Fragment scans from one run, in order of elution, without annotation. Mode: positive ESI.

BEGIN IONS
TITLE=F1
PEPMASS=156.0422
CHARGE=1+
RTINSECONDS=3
72.9374 403
73.9378 35
74.0966 208
82.8723 31
87.9570 32
90.8691 34
90.9477 61
96.9307 40
96.9378 65
102.9479 52
105.0525 35
113.9637 369
114.9660 46
115.9640 88
130.0627 42
131.9741 203
132.9586 47
132.9771 43
140.9514 38
142.9672 56
144.0012 40
156.0422 999
END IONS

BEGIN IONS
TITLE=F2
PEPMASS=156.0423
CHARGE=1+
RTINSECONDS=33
72.9373 441
73.9378 72
74.0967 233
90.9479 96
108.9581 64
113.9637 620
114.9663 99
115.1411 47
115.9643 213
131.9742 211
132.9757 52
133.9742 59
156.0422 999
END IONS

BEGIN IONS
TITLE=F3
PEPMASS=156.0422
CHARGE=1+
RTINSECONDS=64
72.9374 395
73.9381 37
74.0968 288
90.9479 140
113.9637 429
114.9661 81
115.9640 85
130.0630 71
131.9744 255
132.9588 56
133.9743 37
142.9669 52
156.0421 999
END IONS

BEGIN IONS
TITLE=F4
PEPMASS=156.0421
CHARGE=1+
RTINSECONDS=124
72.9374 589
74.0967 164
82.0378 30
90.9477 204
108.9583 32
113.9636 584
114.9664 62
115.9642 249
130.0629 65
131.9744 233
132.9768 54
133.9747 65
142.9673 48
156.0420 999
END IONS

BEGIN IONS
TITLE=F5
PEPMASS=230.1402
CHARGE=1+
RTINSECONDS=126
84.9599 130
91.0561 47
192.9113 112
230.1402 999
END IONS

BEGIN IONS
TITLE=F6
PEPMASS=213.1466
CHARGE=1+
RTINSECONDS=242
52.9902 59
88.0757 82
148.9690 273
149.9403 157
213.1452 999
END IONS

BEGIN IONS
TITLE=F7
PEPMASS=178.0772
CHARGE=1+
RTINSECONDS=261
58.0656 38
64.8843 8
81.9312 8
88.0215 9
103.9249 7
119.0489 69
155.9747 30
178.0776 999
END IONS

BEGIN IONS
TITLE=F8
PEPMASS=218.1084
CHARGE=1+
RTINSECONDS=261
54.9627 11
82.9449 18
203.0853 267
218.1089 999
END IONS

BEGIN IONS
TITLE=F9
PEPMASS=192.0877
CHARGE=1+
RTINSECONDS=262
133.0643 33
192.0893 999
END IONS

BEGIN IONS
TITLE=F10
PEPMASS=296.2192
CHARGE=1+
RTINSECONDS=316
76.9294 62
84.9600 105
232.9283 412
236.1318 76
250.9389 115
276.8711 74
294.3530 67
296.2183 999
END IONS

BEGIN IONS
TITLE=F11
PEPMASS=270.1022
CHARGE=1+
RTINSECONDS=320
184.1119 53
185.1153 135
186.1188 36
212.1069 80
213.1103 323
214.1132 91
241.1053 27
242.1075 11
270.1023 999
END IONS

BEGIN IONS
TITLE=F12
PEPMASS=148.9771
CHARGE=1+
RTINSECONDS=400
66.0342 323
69.0450 376
84.0741 437
90.9032 401
92.0583 393
107.0604 904
107.9598 999
120.1232 426
121.0285 870
123.9645 764
124.9680 607
131.9294 439
END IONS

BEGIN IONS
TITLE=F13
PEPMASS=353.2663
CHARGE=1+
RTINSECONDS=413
58.0156 41
61.9950 47
101.0134 60
116.9852 53
152.8322 56
230.1403 219
329.1205 60
353.2651 999
END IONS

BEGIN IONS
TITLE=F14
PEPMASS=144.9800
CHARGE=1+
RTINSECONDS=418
62.9294 199
103.9555 134
121.9661 999
144.9821 29
END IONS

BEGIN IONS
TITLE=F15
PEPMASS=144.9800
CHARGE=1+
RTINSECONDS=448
62.9294 197
103.9555 135
121.9661 999
144.9821 28
END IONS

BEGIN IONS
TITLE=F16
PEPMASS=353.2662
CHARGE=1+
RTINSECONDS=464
70.9993 54
79.0215 73
80.9485 137
90.9767 117
95.0159 90
117.0727 98
166.0289 86
230.1393 267
246.1731 78
276.8215 67
281.2499 77
353.2672 999
END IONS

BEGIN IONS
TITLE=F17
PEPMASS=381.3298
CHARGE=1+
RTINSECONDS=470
58.0093 47
90.0196 49
129.0479 128
145.0429 121
184.8882 53
381.3286 999
END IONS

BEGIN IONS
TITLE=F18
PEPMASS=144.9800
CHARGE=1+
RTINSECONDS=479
62.9294 184
103.9554 137
121.9660 999
144.9820 29
END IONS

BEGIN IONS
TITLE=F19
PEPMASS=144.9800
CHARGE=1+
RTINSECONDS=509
62.9295 208
103.9556 144
121.9662 999
144.9822 29
END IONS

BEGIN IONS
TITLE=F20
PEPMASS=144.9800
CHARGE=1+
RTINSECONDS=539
62.9294 203
103.9556 149
121.9661 999
144.9821 34
END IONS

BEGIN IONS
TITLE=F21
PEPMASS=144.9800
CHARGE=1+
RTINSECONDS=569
62.9294 199
103.9556 138
121.9661 999
144.9821 30
END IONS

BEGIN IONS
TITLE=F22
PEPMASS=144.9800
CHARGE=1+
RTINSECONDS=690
62.9294 181
103.9556 115
121.9661 999
END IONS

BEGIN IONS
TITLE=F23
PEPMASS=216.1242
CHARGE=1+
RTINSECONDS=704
111.0622 69
134.0708 126
148.0864 123
151.9391 167
160.0853 72
174.1027 88
175.0984 163
176.0818 86
216.1273 999
END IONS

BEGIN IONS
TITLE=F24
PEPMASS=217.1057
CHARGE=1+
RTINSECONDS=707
80.9479 501
90.9766 120
111.0556 23
121.9661 23
135.0662 54
138.9922 28
150.9756 88
159.0917 22
162.9752 54
164.9912 82
167.0241 21
175.0976 91
176.0931 26
176.1185 73
176.9924 24
177.0083 123
193.0034 97
194.0063 121
194.0235 60
195.0013 999
200.1182 25
207.0011 129
207.0190 26
217.1029 705
END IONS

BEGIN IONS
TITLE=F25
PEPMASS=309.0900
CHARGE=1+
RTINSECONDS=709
90.9764 89
91.0940 22
99.9528 21
169.9892 41
227.0350 133
228.0198 83
229.0144 89
251.0337 28
268.0614 999
276.1500 21
309.0872 100
END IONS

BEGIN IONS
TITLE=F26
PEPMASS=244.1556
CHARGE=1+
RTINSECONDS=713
62.9049 59
76.8748 62
94.9296 78
96.0650 68
115.9640 366
116.9717 76
154.9348 75
162.1035 99
170.0144 67
201.0626 77
233.8985 157
238.8772 115
244.1554 999
END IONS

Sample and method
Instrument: Q Exactive
This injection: method: C18 reverse phase, positive mode, Q Exactive; run type: standard; material: sulfamethazine, sulfamethizole, sulfachloropyridazine, amitriptyline, coumarin 314
Dataset: ONR Primary - plasma
Repository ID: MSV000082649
